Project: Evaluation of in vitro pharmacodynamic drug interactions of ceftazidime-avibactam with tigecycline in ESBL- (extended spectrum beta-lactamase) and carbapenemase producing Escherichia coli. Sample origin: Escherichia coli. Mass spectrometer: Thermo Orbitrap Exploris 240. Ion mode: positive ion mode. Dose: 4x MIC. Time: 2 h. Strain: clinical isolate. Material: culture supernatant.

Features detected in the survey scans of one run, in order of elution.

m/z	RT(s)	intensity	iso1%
246.1811	663	9.5e5	-
442.2292	663	7.2e5	-
345.2493	664	7.5e6	19
488.3074	664	1.7e6	30
415.1933	664	1.6e6	15
201.0868	664	8.3e5	-
559.3806	664	6.2e5	-
409.2443	665	6.1e6	20
260.1604	665	2.3e6	11
343.2336	665	2.3e6	20
610.2819	665	1.5e6	30
203.1388	665	1.1e6	-
612.3454	665	9.6e5	29
514.2978	665	7.9e5	29
737.3565	665	7.8e5	34
584.2665	665	7.4e5	-
331.2337	665	4.8e6	16
458.2969	665	2.6e6	23
343.1609	665	1.9e6	22
485.3077	665	1.2e6	24
189.0868	665	9.5e5	-
568.2717	665	8.3e5	38
357.2243	665	6.2e5	-
229.6522	665	5.8e5	-
319.1397	666	5.0e6	17
70.0650	666	4.5e6	-
302.1707	666	4.5e6	13
446.7350	666	3.5e6	41
618.3235	666	3.1e6	25
354.1149	666	2.6e6	10
446.2427	666	1.7e6	20
362.1555	666	1.4e6	14
499.2505	666	1.2e6	22
440.2373	666	1.0e6	44
180.0865	667	6.6e5	-
231.0973	667	5.7e5	-
390.2113	668	1.7e6	30
412.1711	669	5.7e6	21
190.1184	669	3.6e6	8
324.1186	669	1.1e6	18
543.2400	669	8.6e5	-
354.1769	669	8.3e5	27
423.2599	669	7.1e5	18
201.9836	669	5.8e5	-
70.0650	670	4.6e6	7
104.0704	670	2.8e6	-
389.2391	670	1.5e6	21
173.0919	670	7.7e5	-
368.1447	670	6.1e5	23
603.3337	671	2.0e6	29
242.1861	671	1.8e6	-
473.2824	671	5.8e5	-
519.3856	672	6.8e5	-
118.0861	674	6.8e6	-
150.0581	674	4.7e6	-
375.2234	674	3.8e6	16
289.1999	674	3.2e6	6
274.2123	674	2.4e6	13
575.3980	674	6.1e5	-
148.0602	676	5.0e6	-
207.0973	676	7.6e5	-
625.3405	677	5.3e6	29
201.0868	677	4.7e6	8
376.1711	677	3.9e6	17
313.1742	677	3.0e6	31
317.2179	677	2.4e6	12
387.1871	677	1.7e6	18
225.1232	677	1.2e6	12
690.4019	677	7.8e5	41
604.2815	678	1.3e6	28
72.0806	678	4.1e6	-
342.1768	678	4.0e6	14
90.0548	678	4.0e6	-
334.1795	678	2.0e6	36
260.1603	678	8.6e5	15
388.1824	678	8.1e5	15
665.3607	678	7.2e5	37
584.3392	679	1.5e6	33
321.1918	679	1.0e6	34
240.0977	679	8.4e5	16
375.2058	680	2.1e6	19
601.3406	680	2.1e6	24
641.3758	680	1.3e6	35
746.3819	680	1.2e6	41
375.2346	680	1.1e6	15
472.2034	681	6.4e5	22
246.1811	681	6.3e5	-
383.2262	681	6.2e5	-
558.3237	682	2.8e6	26
72.0806	683	4.2e6	-
218.1134	683	1.9e6	11
120.0806	684	1.7e6	-
486.2917	684	1.6e6	26
440.2374	684	9.1e5	20
451.2295	684	6.7e5	19
241.0793	685	1.5e6	9
320.1449	686	8.2e5	-
237.1344	686	6.2e5	-
86.0963	687	6.8e6	-
403.2296	687	4.6e6	16
278.1529	687	9.9e5	16
312.1663	687	8.4e5	18
402.2455	687	7.3e5	-
156.0766	687	7.2e5	-
256.1422	687	6.4e5	-
476.2822	688	5.6e6	21
356.1925	688	9.7e5	17
408.2218	688	7.5e5	40
277.1268	688	7.4e5	-
376.1711	690	8.3e5	-
485.2349	690	2.3e6	16
440.1658	690	9.8e5	19
517.2246	690	7.6e5	25
643.3517	690	6.5e5	36
472.2144	691	1.1e6	31
74.0599	691	7.8e5	-
373.2442	691	7.5e5	-
296.1091	691	6.7e5	-
261.1937	692	2.8e6	-
282.1784	692	2.1e6	17
259.1288	692	6.9e5	-
541.3674	692	6.8e5	40
133.0606	692	6.7e5	-
564.2379	692	6.4e5	-
253.0854	692	6.0e5	-
294.1731	692	5.8e5	-
519.3858	693	5.8e6	28
242.1861	693	4.4e6	12
104.0704	693	2.8e6	-
542.2561	693	1.6e6	27
129.1020	693	8.0e5	-
65.0496	693	7.1e5	-
226.0820	693	6.3e5	-
587.3388	693	6.0e5	-
416.2612	693	5.9e5	16
106.0497	693	5.8e5	-
554.3036	694	1.4e6	27
602.3245	694	1.3e6	29
147.1126	694	1.1e6	10
86.0947	694	8.7e5	-
597.3344	695	4.7e6	26
150.0581	695	4.4e6	-
260.1893	695	2.2e6	10
357.2492	695	1.3e6	20
260.1821	695	6.7e5	-
294.1670	696	1.6e6	-
379.2084	696	1.2e6	28
604.2814	696	6.8e5	-
810.3610	697	2.3e6	36
248.1240	697	1.1e6	29
630.2715	697	8.6e5	37
205.0817	698	2.6e6	8
352.0628	698	8.4e5	-
497.2083	699	2.7e6	17
250.1052	699	1.8e6	-
74.0599	699	1.0e6	-
519.1902	699	7.4e5	23
74.0586	699	7.2e5	-
271.0897	700	5.7e6	11
375.2234	700	4.9e6	16
417.2452	700	2.6e6	19
287.0637	700	9.5e5	-
504.2769	701	3.5e6	22
249.1449	701	2.8e6	23
497.2824	701	2.2e6	20
347.2286	701	1.5e6	-
213.0868	701	6.7e5	-
594.7905	701	6.1e5	47
350.1554	702	1.1e6	17
382.1717	702	5.7e5	-
150.0581	702	4.2e6	-
257.1606	702	1.2e6	-
553.2902	702	1.1e6	49
189.1344	702	6.5e5	-
444.2811	702	5.8e5	-
104.0704	703	2.7e6	-
362.1554	703	1.7e6	17
346.2210	703	8.6e5	-
189.0868	703	7.7e5	-
90.0548	704	3.9e6	-
295.0955	704	2.2e6	10
184.0731	704	1.3e6	-
573.2506	704	7.9e5	-
306.1591	705	7.6e6	12
331.2336	705	2.0e6	17
471.2920	705	1.5e6	26
376.1712	705	9.9e5	23
299.0999	706	7.0e6	10
416.1595	706	2.1e6	20
373.1715	706	6.3e5	-
294.7073	706	5.7e5	46
134.0446	707	2.0e6	-
122.0825	707	8.8e5	-
162.0967	708	5.8e6	-
138.0580	708	6.8e5	-
150.0582	709	4.3e6	-
134.0446	709	2.2e6	-
76.0392	710	6.7e5	-
157.0736	711	2.2e6	7
156.0799	711	1.7e6	-
